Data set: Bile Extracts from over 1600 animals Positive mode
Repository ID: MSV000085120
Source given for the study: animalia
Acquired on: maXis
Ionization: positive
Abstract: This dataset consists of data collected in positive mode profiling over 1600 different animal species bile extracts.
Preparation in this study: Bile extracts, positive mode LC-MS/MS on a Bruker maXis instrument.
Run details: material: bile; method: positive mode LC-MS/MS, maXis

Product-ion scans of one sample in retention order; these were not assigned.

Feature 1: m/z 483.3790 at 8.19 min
(483.3785, 100)
(481.3620, 52)
(413.2623, 10)
(480.3422, 8)
(414.2415, 5)
(189.0136, 5)
(301.1451, 4)
(414.2798, 4)
(481.2320, 4)
(480.3829, 3)
(265.1205, 3)
(107.0875, 3)
(135.0759, 3)
(469.4107, 3)
(297.1870, 3)
(207.1004, 3)
(441.2867, 3)
(124.0482, 3)
(480.4611, 2)
(310.1543, 2)
(313.1984, 2)

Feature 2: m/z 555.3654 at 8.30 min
(555.3601, 100)
(216.9186, 10)
(262.2370, 5)
(226.9514, 5)
(216.8911, 4)
(260.1318, 4)
(147.0976, 4)
(239.1091, 4)
(240.1325, 4)
(264.2663, 4)
(278.0976, 4)
(139.9978, 4)
(147.0823, 4)

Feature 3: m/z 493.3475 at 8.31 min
(493.3421, 100)
(225.1089, 36)
(491.3465, 22)
(491.4072, 12)
(226.1114, 11)
(337.2568, 10)
(491.2892, 8)
(249.1360, 7)
(431.3207, 6)
(427.3276, 5)
(128.9513, 5)
(155.0070, 5)
(477.3331, 5)
(109.0661, 5)
(191.1213, 5)
(197.0745, 5)
(421.2641, 5)
(423.3111, 5)
(333.2428, 5)
(397.2783, 5)
(359.1850, 5)

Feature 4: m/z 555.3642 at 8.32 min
(555.3607, 100)
(552.4325, 8)
(433.3439, 7)
(489.3283, 7)
(553.4564, 6)
(512.3390, 6)
(553.4023, 5)
(97.0950, 5)
(146.0570, 5)
(497.2837, 5)
(296.2405, 5)
(199.2017, 5)
(519.4145, 5)
(538.4153, 5)

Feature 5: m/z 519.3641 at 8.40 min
(519.3632, 100)
(225.1077, 57)
(517.3784, 13)
(226.1090, 5)
(479.3327, 5)
(152.1173, 5)
(499.3699, 4)
(159.1082, 4)
(453.3615, 4)
(190.9208, 4)
(96.0412, 4)
(296.2012, 4)
(319.2317, 4)
(105.0769, 4)
(179.1049, 4)
(419.3282, 3)
(394.8919, 3)
(217.1547, 3)

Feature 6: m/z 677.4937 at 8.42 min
(184.0736, 100)
(677.4935, 87)
(200.9503, 50)
(675.4841, 26)
(336.9262, 15)
(185.0764, 12)
(226.9424, 8)
(645.4833, 8)
(225.1115, 5)
(365.2243, 5)
(270.9696, 5)
(674.4606, 5)
(158.9680, 5)
(675.3589, 5)
(158.9440, 4)
(391.3169, 4)
(95.0736, 4)
(349.2385, 4)
(607.3671, 4)
(272.0281, 4)
(472.8959, 4)
(421.1987, 4)
(674.5343, 4)
(215.9920, 4)
(280.1984, 4)
(96.0879, 3)
(115.0777, 3)
(104.0972, 3)

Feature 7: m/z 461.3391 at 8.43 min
(461.3365, 100)
(458.4662, 24)
(459.3292, 14)
(459.2998, 12)
(423.3199, 11)
(423.2719, 10)
(459.4650, 7)
(459.2406, 6)
(393.2531, 5)
(187.1399, 5)
(153.0273, 4)
(419.3002, 4)
(208.1254, 4)
(107.0838, 4)

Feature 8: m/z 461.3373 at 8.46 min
(461.3375, 100)
(459.3237, 10)
(458.4691, 8)
(423.3221, 7)
(165.0905, 6)
(459.4774, 4)
(458.3437, 4)
(176.1194, 3)
(269.1984, 3)
(159.1085, 3)
(163.1449, 3)
(158.9613, 3)
(165.1268, 3)
(191.1726, 3)
(173.1004, 2)
(121.0994, 2)
(190.9218, 2)
(210.9935, 2)

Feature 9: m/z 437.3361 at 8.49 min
(437.3376, 100)
(147.1158, 11)
(151.0694, 9)
(184.8807, 9)
(435.3063, 9)
(435.3458, 8)
(97.0993, 8)
(121.0986, 8)
(109.0733, 7)
(247.2363, 7)
(95.0848, 6)
(123.1075, 6)
(184.9991, 6)
(111.1060, 6)
(182.1061, 5)
(149.1333, 5)
(174.9890, 5)
(205.1948, 5)

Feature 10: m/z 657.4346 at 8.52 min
(657.4390, 100)
(655.4785, 22)
(655.3640, 10)
(353.2374, 8)
(655.4040, 7)
(331.2162, 7)
(184.8857, 7)
(455.3315, 7)
(95.0819, 6)
(457.3615, 6)
(654.5594, 6)
(252.8709, 5)
(249.9703, 5)
(385.2825, 5)
(276.2675, 5)
(363.2386, 5)
(618.4576, 5)
(239.0529, 5)
(281.1782, 5)
(352.2474, 5)
(193.0549, 5)
(301.2007, 5)

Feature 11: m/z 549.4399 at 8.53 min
(295.2191, 100)
(547.4025, 63)
(509.3619, 27)
(296.2109, 23)
(291.1948, 18)
(293.1782, 16)
(546.4126, 13)
(511.3579, 12)
(177.0513, 12)
(277.2007, 12)
(481.3671, 11)
(483.3717, 10)
(292.2058, 10)
(289.1866, 10)
(475.4229, 9)
(114.0815, 9)
(205.1803, 9)
(503.4187, 9)
(137.1290, 9)
(424.3586, 8)
(157.0524, 8)
(415.2926, 8)
(508.3208, 8)

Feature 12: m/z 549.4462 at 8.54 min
(549.4481, 100)
(295.2236, 24)
(547.4025, 7)
(547.3683, 5)
(547.4457, 5)
(296.2263, 3)
(509.3596, 3)
(293.2100, 3)
(547.3240, 3)
(291.1819, 2)
(295.1551, 2)
(251.1303, 2)
(177.0554, 2)
(184.0794, 2)
(510.2774, 2)
(546.4029, 1)
(505.3914, 1)
(282.1786, 1)
(216.9254, 1)
(546.5005, 1)
(547.1944, 1)
(349.2221, 1)
(285.9601, 1)
(389.2706, 1)
(517.4372, 1)
(199.9701, 1)
